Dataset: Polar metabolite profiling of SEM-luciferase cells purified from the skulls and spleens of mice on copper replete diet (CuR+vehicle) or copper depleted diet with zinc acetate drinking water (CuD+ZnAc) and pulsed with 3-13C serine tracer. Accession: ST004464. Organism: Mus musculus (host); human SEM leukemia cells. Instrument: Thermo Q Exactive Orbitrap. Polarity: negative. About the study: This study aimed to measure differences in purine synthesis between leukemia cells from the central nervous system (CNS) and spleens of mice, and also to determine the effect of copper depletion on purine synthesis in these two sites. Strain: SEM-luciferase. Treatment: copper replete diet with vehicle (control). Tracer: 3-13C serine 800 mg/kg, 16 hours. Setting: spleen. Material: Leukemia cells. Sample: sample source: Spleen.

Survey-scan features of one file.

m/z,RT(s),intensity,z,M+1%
203.995,248,1.3e7,-,-
278.984,248,5.1e6,-,-
153.997,249,5.4e8,1,7
197.481,249,1.3e7,-,-
352.982,249,6.6e6,-,-
206.990,249,6.5e6,-,-
257.960,249,5.1e6,-,-
394.966,250,3.3e9,1,16
790.943,250,8.8e8,1,36
307.990,250,9.1e7,-,-
397.965,250,4.5e7,-,-
276.988,250,4.4e7,-,-
87.885,250,3.1e7,-,-
87.883,250,2.1e7,-,-
87.997,251,9.7e6,-,-
225.997,252,5.5e6,-,-
396.961,256,2.6e8,-,-
304.979,256,1.1e7,-,-
87.995,256,5.9e6,-,-
306.968,256,5.8e6,-,-
87.885,258,3.2e7,-,-
201.002,258,1.1e7,-,-
301.012,259,1.1e7,-,-
795.941,259,7.1e6,-,-
110.991,260,1.2e8,-,-
395.175,260,4.1e6,-,-
233.977,260,4.0e6,-,-
139.990,263,3.7e7,-,-
398.968,263,8.2e6,-,-
394.924,263,4.6e6,-,-
173.007,263,4.3e6,-,-
260.993,265,3.6e7,-,-
123.999,266,1.2e7,-,-
394.752,266,4.9e6,-,-
226.010,266,4.7e6,-,-
278.984,266,4.5e6,-,-
394.917,266,4.1e6,-,-
212.018,266,4.0e6,-,-
228.997,267,7.8e6,-,-
258.004,267,6.0e6,-,-
257.956,267,4.8e6,-,-
110.991,268,1.3e8,-,-
257.971,268,2.8e7,-,-
394.945,268,2.2e7,-,-
257.964,268,1.2e7,-,-
214.987,268,5.7e6,-,-
394.988,271,1.1e7,-,-
171.015,271,8.5e6,-,-
228.979,271,8.1e6,-,-
236.969,271,4.5e6,-,-
258.092,272,5.5e6,-,-
126.986,272,3.8e6,-,-
228.013,273,3.1e7,1,13
272.003,273,1.2e7,1,15
89.025,273,1.1e7,-,-
94.981,273,4.0e6,-,-
269.039,274,1.1e7,-,-
184.961,275,9.0e6,-,-
148.994,275,7.0e6,-,-
311.169,275,6.0e6,1,21
339.201,275,3.8e6,-,-
130.088,276,2.9e7,-,-
426.938,276,2.5e7,1,16
89.025,276,1.7e7,-,-
139.989,278,1.8e7,-,-
137.105,278,7.2e6,-,-
325.185,279,6.2e6,1,26
147.030,281,7.3e6,-,-
908.022,282,4.0e6,1,47
110.991,283,5.9e7,-,-
178.992,283,1.8e7,-,-
139.990,284,1.7e7,-,-
181.992,284,6.2e6,-,-
335.018,284,5.1e6,-,-
364.992,284,3.8e6,-,-
89.025,289,1.5e7,-,-
395.001,290,3.9e6,-,-
110.991,296,4.8e7,-,-
203.083,296,9.2e6,-,-
124.994,297,4.8e6,-,-
812.925,302,1.2e7,1,35
87.885,302,1.0e7,-,-
139.989,305,9.9e6,-,-
416.948,311,8.0e6,-,-
89.025,313,1.8e7,1,5
89.025,315,1.9e7,-,-
275.014,315,1.6e7,-,-
758.971,315,1.2e7,1,34
177.041,315,1.1e7,-,-
139.990,315,9.6e6,-,-
289.038,315,6.0e6,-,-
99.009,319,6.9e6,-,-
138.986,320,7.7e7,1,6
110.991,320,1.7e7,-,-
129.020,322,3.6e7,-,-
85.030,322,4.0e6,-,-
99.009,323,1.1e7,-,-
145.014,326,7.0e6,-,-
362.994,327,1.9e7,-,-
391.034,327,1.8e7,1,13
147.030,327,1.1e7,-,-
87.885,327,5.3e6,-,-
129.020,328,4.6e7,1,6
233.031,328,2.1e7,1,10
111.009,328,1.4e7,1,7
99.009,329,1.5e7,1,7
586.994,329,9.4e6,1,27
409.044,329,6.6e6,1,19
347.027,329,5.3e6,-,-
190.036,330,9.4e6,-,-
173.009,332,3.7e7,1,7
112.988,332,1.6e7,1,5
145.015,332,7.4e6,-,-
85.030,332,5.6e6,-,-
142.999,333,3.0e7,1,6
111.009,333,1.3e7,-,-
89.025,336,1.4e7,-,-
116.072,338,9.3e6,-,-
89.025,341,1.2e7,-,-
116.072,347,2.5e7,-,-
116.072,351,2.7e7,1,6
138.986,356,2.4e7,-,-
128.036,357,6.2e6,-,-
112.988,359,3.8e6,-,-
114.056,360,3.2e7,-,-
391.034,365,1.3e7,1,12
75.009,365,8.1e6,-,-
128.036,365,7.7e6,-,-
364.992,371,1.5e8,1,15
146.046,371,1.1e7,1,13
75.009,371,9.9e6,-,-
383.048,371,6.9e6,1,15
321.002,371,6.5e6,1,32
518.964,371,5.5e6,1,21
119.035,371,5.0e6,1,6
274.001,372,2.0e7,1,11
333.020,372,9.9e6,1,15
461.076,372,8.5e6,1,19
101.025,372,6.8e6,-,-
123.999,372,6.1e6,1,7
230.011,372,5.9e6,1,13
152.996,372,5.9e6,-,-
289.030,372,4.6e6,1,18
181.992,373,8.4e6,1,7
112.988,373,4.2e6,-,-
115.004,373,3.8e6,-,-
191.020,374,4.7e7,1,7
129.020,374,4.3e7,1,7
303.037,374,7.8e6,1,18
242.029,374,4.8e6,1,16
138.002,374,4.8e6,-,-
261.062,375,1.4e8,1,11
105.019,377,4.1e7,1,3
180.067,377,3.9e7,1,10
171.030,377,2.6e7,1,8
219.032,377,5.6e6,1,7
375.075,378,4.1e6,1,14
190.094,379,8.1e6,-,-
147.030,381,1.7e7,-,-
111.009,381,7.6e6,-,-
325.185,382,1.2e7,1,18
311.169,382,1.0e7,1,17
339.201,382,6.2e6,-,-
255.234,382,5.3e6,-,-
323.063,385,1.3e7,1,12
259.046,387,5.9e6,1,8
130.015,390,4.3e6,-,-
138.986,391,1.7e7,-,-
114.056,391,7.4e6,-,-
106.041,391,4.0e6,-,-
111.009,396,6.2e6,-,-
228.994,397,4.0e6,-,-
111.009,401,6.4e6,-,-
167.021,405,2.2e7,1,7
106.996,406,4.9e6,-,-
363.039,409,7.6e6,1,14
403.557,409,5.1e6,2,33
195.051,410,1.3e7,1,8
94.981,410,1.2e7,-,-
102.056,410,6.8e6,1,6
336.047,410,3.9e6,-,-
367.070,410,3.8e6,1,11
355.053,412,5.2e6,1,15
245.044,415,5.3e7,1,7
173.010,415,3.9e7,1,7
335.044,415,3.8e7,-,-
316.992,415,2.4e7,1,11
337.059,415,9.0e6,-,-
334.047,415,8.4e6,-,-
320.999,415,8.3e6,-,-
154.999,415,4.8e6,-,-
163.025,416,1.2e8,1,5
197.987,416,8.3e7,1,8
307.049,416,4.9e7,-,-
165.041,416,4.5e7,1,6
103.004,416,3.2e7,1,3
309.064,416,1.2e7,1,9
135.030,419,2.4e8,1,4
136.033,419,1.1e7,-,-
106.996,419,6.5e6,1,8
308.052,419,5.1e6,1,16
279.054,421,5.1e7,1,10
147.030,421,1.5e7,-,-
278.057,421,1.3e7,-,-
306.052,421,1.3e7,-,-
181.072,427,4.1e6,1,11
136.034,430,7.4e6,-,-
289.996,432,1.1e7,1,8
96.970,432,7.3e6,-,-
87.009,434,5.3e6,-,-
309.047,436,8.8e6,1,11
339.058,439,4.0e6,1,16
281.052,440,6.3e6,-,-
337.042,440,4.7e6,1,15
319.049,440,4.1e6,1,15
147.030,441,1.3e7,-,-
289.038,441,4.1e6,1,12
145.008,443,8.0e6,-,-
87.009,444,1.1e7,-,-
321.050,446,7.7e6,1,13
115.004,447,4.4e7,-,-
145.061,449,4.5e6,-,-
145.008,450,1.0e7,-,-
255.048,451,2.8e7,1,12
118.051,453,9.1e6,-,-
233.078,453,5.5e6,1,13
215.068,453,4.3e6,-,-
291.036,455,1.6e7,1,12
145.015,456,2.2e9,1,6
180.991,456,3.1e7,1,6
214.997,456,8.1e6,1,7
182.010,457,4.5e6,-,-
115.004,458,6.9e7,1,4
71.014,458,6.4e6,-,-
161.009,458,5.6e6,-,-
175.016,458,4.7e6,-,-
154.062,459,1.5e7,1,7
87.009,459,1.5e7,-,-
391.034,461,3.8e6,1,23
142.999,463,4.6e7,1,5
118.051,463,3.5e7,1,5
129.020,463,2.7e7,-,-
208.986,463,2.4e7,1,8
96.970,463,1.1e7,-,-
231.051,463,6.7e6,-,-
226.997,464,1.0e8,1,6
292.073,464,8.7e7,1,10
242.080,464,7.4e7,1,10
99.009,464,7.9e6,-,-
323.063,464,5.5e6,-,-
211.002,464,4.2e6,-,-
195.051,465,4.0e7,1,7
365.054,465,6.4e6,1,13
549.176,465,4.4e6,1,23
165.041,466,2.7e8,1,5
226.013,466,5.0e6,-,-
311.063,466,4.4e6,1,12
339.075,469,3.4e7,1,11
96.970,469,1.6e7,-,-
338.079,469,8.2e6,-,-
422.145,469,6.9e6,1,18
98.967,469,6.6e6,-,-
369.086,469,4.9e6,-,-
309.064,469,3.9e6,1,13
272.089,470,1.1e7,-,-
432.129,471,7.1e6,1,24
331.073,472,1.3e8,1,14
318.097,472,1.1e7,1,11
349.059,472,8.1e6,-,-
563.951,472,4.9e6,1,28
291.969,472,4.1e6,1,11
255.993,473,2.8e7,1,10
171.007,473,1.4e7,1,4
212.003,473,8.0e6,1,10
256.096,473,4.7e6,-,-
334.077,473,4.4e6,1,14
353.055,473,4.0e6,1,15
168.013,474,7.2e7,1,7
88.040,474,3.0e7,1,4
124.007,474,4.9e6,-,-
432.026,475,5.8e6,1,23
265.057,475,5.7e6,-,-
339.058,475,3.8e6,-,-
94.981,477,8.1e6,-,-
128.036,477,7.3e6,-,-
129.020,480,2.1e7,-,-
147.030,480,1.5e7,1,8
346.057,481,5.6e7,1,16
257.982,482,1.0e7,1,14
375.039,483,8.8e6,1,14
245.031,483,8.6e6,1,17
145.062,485,4.7e7,1,6
367.053,485,2.9e7,-,-
522.089,485,1.3e7,1,28
662.105,485,4.7e6,1,34
471.072,486,8.7e6,-,-
174.962,486,7.5e6,-,-
456.088,487,1.5e7,1,26
322.022,487,1.1e7,-,-
838.141,487,5.5e6,1,37
175.015,488,4.2e7,-,-
124.008,489,3.1e8,1,2
115.004,489,1.9e8,-,-
249.022,489,2.0e7,-,-
300.040,490,1.1e8,1,9
87.009,490,3.3e7,-,-
271.005,490,1.0e7,-,-
499.053,490,6.5e6,-,-
111.009,490,6.4e6,-,-
391.034,490,4.9e6,-,-
175.086,491,1.2e7,-,-
175.001,493,5.1e6,-,-
175.006,493,4.8e6,-,-
175.042,494,8.9e6,-,-
302.036,494,4.5e6,-,-
174.962,495,1.8e7,-,-
86.001,495,3.9e6,-,-
115.004,496,2.2e8,1,4
175.033,496,6.3e7,-,-
211.002,496,1.1e7,-,-
212.999,496,4.8e6,-,-
176.028,497,6.8e8,-,-
175.087,497,1.9e7,-,-
87.009,499,4.4e7,-,-
113.025,499,1.6e7,-,-
175.025,501,1.0e10,1,7
351.058,501,3.0e8,1,15
175.033,503,6.2e7,-,-
175.038,503,1.8e7,-,-
175.010,503,1.2e7,-,-
175.042,504,1.0e7,-,-
71.014,505,7.8e6,-,-
174.018,506,2.9e7,-,-
175.089,506,1.5e7,-,-
175.051,506,5.7e6,-,-
153.997,510,3.8e7,-,-
87.009,510,3.6e7,1,5
175.040,510,8.7e6,-,-
373.040,511,3.8e7,1,16
324.094,511,4.4e6,-,-
389.014,511,4.0e6,-,-
127.004,512,2.2e7,-,-
454.158,512,1.1e7,1,18
359.044,513,3.4e7,-,-
112.988,513,1.1e7,-,-
99.009,513,9.7e6,-,-
358.047,513,7.6e6,-,-
128.036,514,4.9e7,-,-
175.035,514,3.7e7,-,-
87.009,517,2.3e7,-,-
154.999,518,1.8e7,-,-
406.010,518,1.2e7,1,19
277.057,518,1.0e7,-,-
182.010,518,8.6e6,-,-
229.977,519,7.8e6,-,-
489.086,519,5.7e6,1,29
146.052,519,5.3e6,-,-
146.041,519,5.2e6,-,-
157.022,519,4.6e6,-,-
534.124,520,2.2e7,1,21
146.046,521,8.1e8,1,6
153.997,521,6.4e7,-,-
313.054,521,6.1e7,1,19
102.056,521,5.1e7,1,5
156.023,521,3.4e7,2,15
129.020,521,2.6e7,-,-
74.025,521,7.9e6,-,-
573.033,521,7.3e6,-,-
360.047,521,4.3e6,-,-
128.036,522,1.2e8,1,6
147.030,522,1.9e7,-,-
138.020,522,1.8e7,1,6
397.000,522,8.5e6,1,11
309.019,522,7.9e6,1,11
344.061,522,6.5e6,1,18
164.012,522,5.2e6,-,-
106.996,523,1.3e7,-,-
146.040,523,6.0e6,-,-
101.025,525,1.1e7,-,-
358.092,525,4.5e6,-,-
329.113,525,3.8e6,-,-
129.020,526,2.9e7,-,-
182.059,526,7.9e6,-,-
244.060,526,5.3e6,-,-
104.036,526,5.3e6,-,-
367.053,527,3.4e7,-,-
94.981,527,1.1e7,-,-
112.988,527,5.9e6,-,-
214.049,528,5.9e7,1,7
390.082,528,2.3e7,1,16
96.970,528,9.3e6,-,-
157.015,528,4.8e6,-,-
174.041,531,9.9e6,-,-
160.062,531,8.4e6,-,-
132.030,533,1.6e8,1,5
131.083,533,1.4e7,-,-
88.041,533,5.7e6,-,-
368.056,533,5.6e6,-,-
330.045,533,4.3e6,-,-
155.993,534,1.0e7,-,-
